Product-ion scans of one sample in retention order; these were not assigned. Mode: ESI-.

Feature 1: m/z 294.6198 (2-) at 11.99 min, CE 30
ion 294.6197: 100, ion 360.2219: 27, ion 79.9574: 26, ion 229.0178: 10, ion 149.0610: 8, ion 361.2277: 6, ion 68.1219: 5, ion 97.4403: 4, ion 96.9601: 2, ion 391.7152: 1, ion 318.1766: 1, ion 103.9200: 1, ion 440.1368: 1, ion 230.0212: 1, ion 351.4865: 1, ion 110.5160: 1, ion 150.4594: 1, ion 213.0205: 1, ion 353.7217: 1

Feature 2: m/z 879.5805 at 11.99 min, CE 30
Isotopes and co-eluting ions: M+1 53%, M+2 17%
ion 471.2422: 100, ion 472.2459: 18, ion 96.9600: 18

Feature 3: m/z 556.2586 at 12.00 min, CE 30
ion 471.2415: 100, ion 493.2240: 83, ion 96.9599: 71, ion 67.9929: 36, ion 124.0075: 13, ion 472.2466: 12, ion 79.9573: 10, ion 494.2292: 10, ion 152.0018: 7, ion 409.9781: 6, ion 102.9057: 5, ion 78.0525: 5

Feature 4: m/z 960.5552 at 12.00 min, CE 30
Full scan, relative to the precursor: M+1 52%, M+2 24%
ion 471.2427: 100, ion 96.9601: 16, ion 472.2451: 14, ion 943.5218: 12, ion 222.8463: 6, ion 876.2687: 5, ion 772.7249: 5, ion 279.9951: 5, ion 370.8881: 5, ion 546.9507: 5, ion 478.5648: 4, ion 144.1775: 4, ion 170.1108: 4, ion 233.8155: 4

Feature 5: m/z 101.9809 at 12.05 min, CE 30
ion 76.5781: 100

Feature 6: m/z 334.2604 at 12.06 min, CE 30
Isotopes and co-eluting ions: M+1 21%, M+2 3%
ion 68.3962: 100, ion 97.4378: 41, ion 97.4433: 26, ion 107.0750: 22, ion 143.6171: 19, ion 52.9556: 18

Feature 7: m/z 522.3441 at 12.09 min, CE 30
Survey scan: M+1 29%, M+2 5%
ion 84.0090: 100, ion 522.3416: 21, ion 333.2062: 4, ion 140.0121: 4, ion 78.9589: 3

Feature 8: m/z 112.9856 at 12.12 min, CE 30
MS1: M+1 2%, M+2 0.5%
ion 58.7719: 100

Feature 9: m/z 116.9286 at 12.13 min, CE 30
ion 67.9305: 100, ion 97.4383: 87, ion 67.9263: 70, ion 97.4438: 27, ion 55.4828: 22

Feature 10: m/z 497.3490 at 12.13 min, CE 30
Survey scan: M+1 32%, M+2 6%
ion 96.9601: 100, ion 497.3517: 99, ion 67.9256: 64, ion 451.3433: 14, ion 433.5137: 11, ion 345.3608: 9, ion 127.8438: 9, ion 219.1610: 8, ion 154.8397: 8, ion 130.8611: 8, ion 384.1666: 7

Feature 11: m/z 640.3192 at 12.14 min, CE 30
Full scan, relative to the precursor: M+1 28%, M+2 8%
ion 270.2074: 100, ion 88.0404: 63, ion 594.3131: 10, ion 68.0826: 8, ion 640.3177: 7, ion 226.2170: 6, ion 271.2109: 6

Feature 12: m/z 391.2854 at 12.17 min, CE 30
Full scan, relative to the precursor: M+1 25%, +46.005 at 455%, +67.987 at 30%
ion 391.2852: 100, ion 391.1783: 1, ion 391.3920: 1

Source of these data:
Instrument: Thermo Scientific Q Exactive Plus
